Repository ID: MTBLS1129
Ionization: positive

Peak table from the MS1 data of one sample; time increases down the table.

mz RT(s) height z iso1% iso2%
255.010 6 4.2e3 - - -
279.910 7 3.9e3 - - -
220.026 8 6.8e3 - - -
231.910 8 5.2e3 - - -
257.975 8 7.2e3 - - -
220.169 8 5.2e3 - - -
307.907 10 4.0e3 - - -
272.936 10 6.4e3 - - -
129.979 10 4.2e3 - - -
231.907 11 5.6e3 - - -
218.977 11 4.8e3 - - -
126.989 11 4.8e3 - - -
218.974 12 4.6e3 - - -
145.001 12 3.9e3 - - -
220.023 13 6.7e3 - - -
231.910 14 5.3e3 - - -
139.987 16 1.8e4 - - -
98.960 16 5.5e3 - - -
231.907 16 5.3e3 - - -
279.910 16 3.9e3 - - -
305.149 16 2.4e4 - - -
259.143 16 1.7e4 - - -
301.115 16 8.5e3 - - -
307.147 16 7.9e3 - - -
322.139 16 7.3e3 - - -
303.112 16 6.0e3 - - -
299.113 16 4.9e3 - - -
271.920 16 4.4e3 - - -
230.889 16 3.9e3 - - -
293.119 16 3.8e3 - - -
265.146 17 2.8e4 - - -
267.143 17 1.1e4 - - -
112.111 17 3.0e4 1 8 -
146.164 17 2.6e4 1 10 -
215.224 18 1.3e4 - - -
275.987 18 4.4e3 - - -
369.686 18 4.0e3 - - -
187.057 18 2.7e4 1 18 14
168.025 18 8.2e3 - - -
274.968 18 7.0e3 - - -
145.008 18 6.9e3 - - -
199.611 18 6.2e3 - - -
186.036 18 5.4e3 - - -
202.629 18 4.5e3 - - -
256.954 18 4.5e3 - - -
239.035 18 4.3e3 - - -
260.010 18 3.1e4 - - -
112.005 18 3.0e4 - - -
111.009 18 2.9e4 - - -
151.035 18 2.9e4 1 17 17
257.979 18 2.6e4 - - -
82.013 18 2.5e4 - - -
169.045 18 1.9e4 - - -
126.102 18 1.7e4 - - -
198.941 18 1.6e4 - - -
146.028 18 1.5e4 - - -
255.942 18 1.3e4 - - -
178.121 18 7.9e3 - - -
323.094 18 7.8e3 - - -
168.566 18 7.5e3 - - -
300.074 18 6.6e3 - - -
341.103 18 6.5e3 - - -
73.531 18 5.8e3 - - -
244.165 18 5.7e3 - - -
159.561 18 5.5e3 - - -
186.635 18 4.1e3 - - -
109.075 19 2.2e4 - - -
95.059 19 1.0e4 - - -
171.149 19 1.0e4 - - -
317.054 19 5.4e3 - - -
372.264 19 4.6e3 - - -
459.105 19 3.1e4 - - -
304.895 19 2.7e4 - - -
505.098 19 2.4e4 - - -
436.946 19 1.7e4 - - -
521.074 19 1.6e4 - - -
169.094 19 1.6e4 - - -
556.947 19 1.5e4 - - -
321.035 19 1.1e4 - - -
488.959 19 1.0e4 - - -
472.985 19 9.9e3 - - -
440.872 19 6.9e3 - - -
291.014 20 3.0e4 - - -
526.926 20 2.7e4 - - -
188.176 20 2.4e4 - - -
562.969 20 2.1e4 - - -
494.982 20 1.9e4 - - -
376.974 20 1.6e4 - - -
442.966 20 1.3e4 - - -
475.078 20 1.3e4 - - -
456.847 20 1.0e4 - - -
209.049 20 1.0e4 - - -
662.901 20 9.9e3 - - -
572.924 20 9.8e3 - - -
646.929 20 9.3e3 - - -
200.041 20 7.9e3 - - -
540.813 20 6.4e3 - - -
814.853 20 5.2e3 - - -
388.859 20 4.9e3 - - -
640.906 20 4.7e3 - - -
